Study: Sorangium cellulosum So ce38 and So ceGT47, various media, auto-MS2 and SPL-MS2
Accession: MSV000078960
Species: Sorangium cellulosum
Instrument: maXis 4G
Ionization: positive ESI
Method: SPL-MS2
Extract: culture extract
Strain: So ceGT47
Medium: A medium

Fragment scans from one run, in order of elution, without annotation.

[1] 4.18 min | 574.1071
strong (>30%): 212.103 261.119 308.172 341.146 358.172 379.209
medium (5-30%): 230.115 244.093 266.125 280.167 298.176 309.175 324.119 342.148 351.213 359.175 380.213 476.260

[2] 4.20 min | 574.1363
strong (>30%): 212.104 308.171 341.145 358.172 374.866 379.208
medium (5-30%): 227.068 230.115 244.093 261.119 280.166 298.175 324.118 351.213 359.174 375.201 380.211 476.261

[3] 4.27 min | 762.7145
strong (>30%): 233.129 261.122 296.196 360.191 361.195 395.263 459.258 460.263 558.329
medium (5-30%): 197.132 374.228 403.221 431.264 465.727 530.331 559.330 599.337 673.357

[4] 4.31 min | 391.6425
strong (>30%): 199.181 226.119 227.176 326.244
medium (5-30%): 198.124 200.185 211.144 213.160 227.065 228.179 243.109 244.093 261.120 324.119 324.228 327.246 341.146 358.172

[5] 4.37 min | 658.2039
strong (>30%): 249.160 519.795 520.296
medium (5-30%): 271.061 277.156 296.124 314.134 379.234 415.183 433.113 445.920 456.319 490.264 510.789 520.797 624.406 638.338 638.670

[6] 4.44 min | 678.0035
strong (>30%): 351.203 466.265
medium (5-30%): 254.149 323.208 352.205 369.214 467.268 468.271 563.354 676.345
weak (<5%): 199.180 213.159 252.136 261.161 341.217 536.288 563.157 564.363

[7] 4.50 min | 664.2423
strong (>30%): 227.103 607.296 607.796
medium (5-30%): 211.144 356.145 455.212 458.729 467.735 469.228 500.222 515.271 518.234 524.278 568.297 598.288 598.785 608.299 655.328

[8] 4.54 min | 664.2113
strong (>30%): 356.145 524.278 607.296 607.797 608.299
medium (5-30%): 211.144 227.103 455.214 458.729 467.735 468.236 469.229 518.235 568.298 598.290 598.785 599.288 655.327

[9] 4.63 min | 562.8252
strong (>30%): 187.108 229.119 334.177
medium (5-30%): 188.111 201.124 217.136 235.108 245.129 330.180 335.181 376.187 388.150
weak (<5%): 199.109 230.122 319.177 326.172 358.174 443.213

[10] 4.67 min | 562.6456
strong (>30%): 187.108 229.119 334.176
medium (5-30%): 188.109 201.124 217.135 230.120 235.109 245.128 330.181 335.180 376.187 472.268 490.259 496.276 496.782 510.283 510.780

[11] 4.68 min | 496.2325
strong (>30%): 226.119 231.171 235.144 236.148 243.146 249.124 263.140 277.118 286.178
medium (5-30%): 209.094 215.139 244.150 259.093 264.142 342.214 357.175 406.160 473.308

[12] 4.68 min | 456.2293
strong (>30%): 169.097 187.144 197.129 215.138 229.155 251.150 282.182 286.150 292.680 293.181
medium (5-30%): 253.165 271.177 283.182 359.238 364.234 416.260 421.253 436.731

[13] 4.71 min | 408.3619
strong (>30%): 243.134 279.171
medium (5-30%): 166.087 186.091 197.129 198.112 225.124 232.096 244.138 280.173 345.181 391.187
weak (<5%): 226.125 233.166 305.159 390.203 392.188 406.182

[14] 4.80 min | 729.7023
strong (>30%): 327.202 355.197 426.234 426.271 454.264 525.302 570.270 630.321
medium (5-30%): 197.131 199.108 276.133 298.175 356.199 427.235 455.268 497.305 526.307 631.328

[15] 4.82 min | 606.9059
strong (>30%): 227.103 392.181
medium (5-30%): 199.107 244.129 245.132 277.119 295.129 356.145 374.171 393.184 404.192 455.213 463.217 541.267 541.770 550.275 550.776 551.277

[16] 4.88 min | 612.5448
strong (>30%): 223.108 249.160 277.155
medium (5-30%): 242.150 250.163 278.158 356.228 390.237 484.288 487.295 500.264 500.599 517.285 525.629 525.961 526.279 578.327 595.320

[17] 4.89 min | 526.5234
strong (>30%): 191.118 199.108 227.103 347.192 372.700 374.171 417.223 417.726
medium (5-30%): 228.106 242.186 249.123 277.118 363.694 373.203 375.173 381.707 408.219 487.253

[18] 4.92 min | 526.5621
strong (>30%): 191.118 227.103 347.192 372.699 374.170 417.223 417.725
medium (5-30%): 199.108 201.087 219.114 249.123 277.118 375.173 381.706 408.216 460.274 487.254 518.296

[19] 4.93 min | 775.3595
strong (>30%): 213.160 312.228 562.771 563.270
medium (5-30%): 185.165 214.164 313.230 325.184 397.317 417.225 425.314 563.768 571.282 619.312 619.810 620.307 620.805 686.309

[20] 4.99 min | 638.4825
strong (>30%): 199.108 213.123 213.160 240.137 254.151 274.138 277.119 295.140 302.153 312.227 424.254 477.741 507.292 534.775 604.823 605.322
medium (5-30%): 486.257 606.319

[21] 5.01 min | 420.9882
strong (>30%): 199.181 227.176 238.119 256.129 298.212
medium (5-30%): 181.097 185.129 199.108 228.178 257.134 289.190 299.215 327.203 341.222 355.196 369.212 369.285 397.281

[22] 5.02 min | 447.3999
strong (>30%): 217.134 245.129 300.192
medium (5-30%): 169.098 188.072 203.140 218.137 246.131 282.181 301.194 316.166
weak (<5%): 170.100 187.108 204.142 243.134 263.136 302.198 334.176

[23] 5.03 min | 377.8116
strong (>30%): 219.150
medium (5-30%): 220.152 231.171 247.145 300.192
weak (<5%): 185.167 229.156 232.172 245.126 256.134

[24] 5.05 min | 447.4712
strong (>30%): 217.135 245.129 300.191
medium (5-30%): 169.098 203.139 226.118 246.132 263.138 301.193 316.166 408.734 409.241 415.240 421.269 428.993 429.238 429.497 429.742

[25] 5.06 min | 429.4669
strong (>30%): 213.124 217.134 245.128 254.162
medium (5-30%): 185.103 195.113 212.140 218.137 237.135 240.136 255.164 352.197 356.207 369.224 373.233 383.219 401.228 402.231

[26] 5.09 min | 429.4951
strong (>30%): 213.124 217.134 245.128 254.162 369.225 401.230
medium (5-30%): 185.103 212.139 214.126 218.138 237.136 255.164 352.198 355.704 373.233 383.217 384.205 402.231

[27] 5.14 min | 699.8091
strong (>30%): 607.296 607.798
medium (5-30%): 199.108 227.103 356.144 455.213 458.729 467.734 468.235 518.236 527.271 536.275 541.269 598.291 598.785 599.284 608.299 646.294

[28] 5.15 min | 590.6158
strong (>30%): 346.179 347.182
medium (5-30%): 169.134 197.129 205.098 215.141 217.137 229.155 233.165 245.130 249.127 263.140 295.061 342.184 467.733 532.264 536.277 541.270

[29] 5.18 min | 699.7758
strong (>30%): 607.296 607.798
medium (5-30%): 185.129 227.103 356.145 455.213 458.729 467.735 468.236 518.235 536.276 541.268 568.296 598.290 598.787 599.285 608.299 608.800

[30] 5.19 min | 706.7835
strong (>30%): 213.160 216.099 313.151 329.181 410.239 412.220 428.250 429.252 540.278 541.333 542.337 607.295 669.319 670.323
medium (5-30%): 203.139 258.108 513.338 641.323

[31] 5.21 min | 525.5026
strong (>30%): 229.155 382.190
medium (5-30%): 217.137 223.155 230.157 251.152 279.144 283.059 309.156 327.166 338.200 364.181 383.193 436.746 438.215 467.279 495.274 496.274

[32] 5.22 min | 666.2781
strong (>30%): 500.276 500.778 573.812
medium (5-30%): 185.128 240.134 260.196 287.176 313.150 441.209 501.280 501.776 512.246 558.539 558.791 574.312 574.813 583.316 611.311

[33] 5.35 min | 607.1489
strong (>30%): 382.191 495.274
medium (5-30%): 183.151 211.144 251.150 279.144 295.166 383.195 392.218 393.220 402.215 436.743 450.743 451.243 459.748 467.282 496.278 600.336

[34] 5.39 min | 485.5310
strong (>30%): 227.103 428.737 429.238 444.292
medium (5-30%): 199.109 239.151 258.160 288.135 298.120 316.129 328.199 334.680 345.226 413.182 419.732 429.738 430.241 457.336

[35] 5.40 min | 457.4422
strong (>30%): 185.166 213.160 245.186
medium (5-30%): 186.169 214.164 229.155 246.189
weak (<5%): 183.149 199.180 211.145 227.175 281.222 326.242 428.738

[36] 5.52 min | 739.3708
strong (>30%): 227.176 299.171 341.218 412.255 455.214
medium (5-30%): 186.087 199.181 257.125 342.220 356.144 384.260 385.183 413.257 476.740 497.344 498.267 525.339 568.297

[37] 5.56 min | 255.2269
strong (>30%): 199.076 227.071 237.055
medium (5-30%): 171.081 181.065 200.079 209.061 228.074
weak (<5%): 157.065 182.069 184.052 197.061 198.067 210.067 211.076 238.059

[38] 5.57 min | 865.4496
strong (>30%): 255.066 389.181
medium (5-30%): 213.161 246.145 256.068 361.187 390.185 449.736 488.250 504.245 510.291 535.779 570.287 601.333 684.369 692.857 693.362 783.443

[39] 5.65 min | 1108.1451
strong (>30%): 421.346 439.357 440.359 457.367
medium (5-30%): 163.060 259.081 295.102 321.082 381.316 422.349 423.358 441.366 458.370 553.387 571.398 597.376 615.387 762.403

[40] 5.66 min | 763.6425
strong (>30%): 387.223
medium (5-30%): 169.098 219.134 229.118 282.181 316.166 376.186 388.225 473.238 510.291 516.280 534.291 535.295 544.275 545.278 629.364 657.359 658.362

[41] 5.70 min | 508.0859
strong (>30%): 217.134 245.129
medium (5-30%): 218.137 246.132 263.139 360.192 361.195 392.196 393.199
weak (<5%): 215.139 229.118 229.155 247.135 264.142 267.151 394.204 410.208 420.192

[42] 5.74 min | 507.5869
strong (>30%): 217.134 245.129
medium (5-30%): 218.138 246.132 263.140 264.141 360.192 392.196 393.199
weak (<5%): 227.175 361.195 364.200 374.185 410.205

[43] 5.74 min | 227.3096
strong (>30%): 154.160 199.181
medium (5-30%): 155.164 168.140 171.113 184.121 200.183
weak (<5%): 182.156 185.126

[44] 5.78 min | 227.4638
strong (>30%): 154.160 199.182
medium (5-30%): 168.139 171.114 184.120 200.185
weak (<5%): 155.163 170.155 182.155 225.160

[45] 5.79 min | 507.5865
strong (>30%): 217.134 227.176 245.129
medium (5-30%): 218.137 228.180 246.132 263.140 360.192 361.195 392.197 393.200 410.206
weak (<5%): 264.142 394.203

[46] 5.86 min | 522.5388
strong (>30%): 214.098 319.111 336.138 345.170
medium (5-30%): 159.092 215.100 271.123 283.124 284.127 285.078 320.115 328.144 329.147 337.140 346.174 356.139 373.167 376.132

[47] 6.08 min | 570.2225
strong (>30%): 169.135 183.150 197.129 211.145 217.137 245.132 296.195 342.186 342.719 343.221 389.239 448.288 553.334
medium (5-30%): 228.173 243.135 424.293 447.789 488.307

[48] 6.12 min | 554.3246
strong (>30%): 221.129 227.115 231.113 243.134 249.124 356.156 390.202
medium (5-30%): 176.107 187.144 211.144 215.139 222.131 267.108 277.118 338.146 344.189 469.240 491.249

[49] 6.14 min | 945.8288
strong (>30%): 421.346 439.356 440.359
medium (5-30%): 163.061 219.175 381.315 409.345 422.349 423.357 441.364 457.366 458.371 571.398 572.404 579.369 597.381 598.379 615.388

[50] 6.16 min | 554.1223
strong (>30%): 215.139 221.128 227.114 243.134 249.124 267.109 356.155 469.240
medium (5-30%): 176.108 187.145 221.100 222.132 231.113 239.114 277.120 338.145 344.183 390.202

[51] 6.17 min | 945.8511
strong (>30%): 421.347 422.349 439.357
medium (5-30%): 219.176 221.192 233.189 381.315 403.337 409.349 423.360 424.358 440.361 457.366 458.366 571.401 597.381 615.384 633.401

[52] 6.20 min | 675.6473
strong (>30%): 300.192
medium (5-30%): 169.099 229.119 301.195 376.187 388.149 447.259 448.262 473.239 544.274
weak (<5%): 203.140 217.133 245.128 302.199 316.165 358.175 427.231 666.361

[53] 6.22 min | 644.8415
strong (>30%): 244.130 247.145 360.229
medium (5-30%): 199.181 213.160 219.150 220.154 227.176 248.148 269.175 326.243 361.232 445.318 459.297 473.312 474.313 572.381 573.252

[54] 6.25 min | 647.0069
strong (>30%): 244.130 247.145 360.229 473.312
medium (5-30%): 213.161 219.150 220.153 227.176 248.148 288.192 315.206 326.245 361.231 445.316 459.297 474.316 572.380 573.250

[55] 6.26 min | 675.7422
strong (>30%): 300.192
medium (5-30%): 169.097 229.119 245.129 301.195 376.187 447.259 448.263 544.274
weak (<5%): 203.140 282.181 302.196 316.163 360.227 377.189 388.149 473.239 473.310

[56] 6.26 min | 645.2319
strong (>30%): 219.150 244.129 247.145 360.228 473.311
medium (5-30%): 213.160 227.176 245.133 248.148 288.192 326.244 361.231 445.318 459.295 460.165 474.314 572.380 573.250

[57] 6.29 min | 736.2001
strong (>30%): 225.124 279.134 328.222 351.203 475.164 545.800 559.293 625.827 626.327 629.323 643.345 679.881 728.387 728.890
medium (5-30%): 243.136 374.172 559.798 729.391

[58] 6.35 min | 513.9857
strong (>30%): 188.071 199.181 205.098 227.176 238.119 256.129 276.135 298.212 327.202 355.197
medium (5-30%): 189.075 228.178 299.216 356.201 369.286 397.279 398.240 426.234

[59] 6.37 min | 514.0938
strong (>30%): 188.071 199.181 205.098 227.176 238.119 256.129 276.134 298.213 327.202 355.197 426.235
medium (5-30%): 189.074 199.108 299.215 328.204 369.285 398.239 468.282

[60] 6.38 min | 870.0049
strong (>30%): 299.171 341.218 412.255 525.339
medium (5-30%): 227.175 327.165 356.146 384.260 413.257 455.212 480.318 497.343 518.236 526.342 607.294 607.796 646.295 759.378
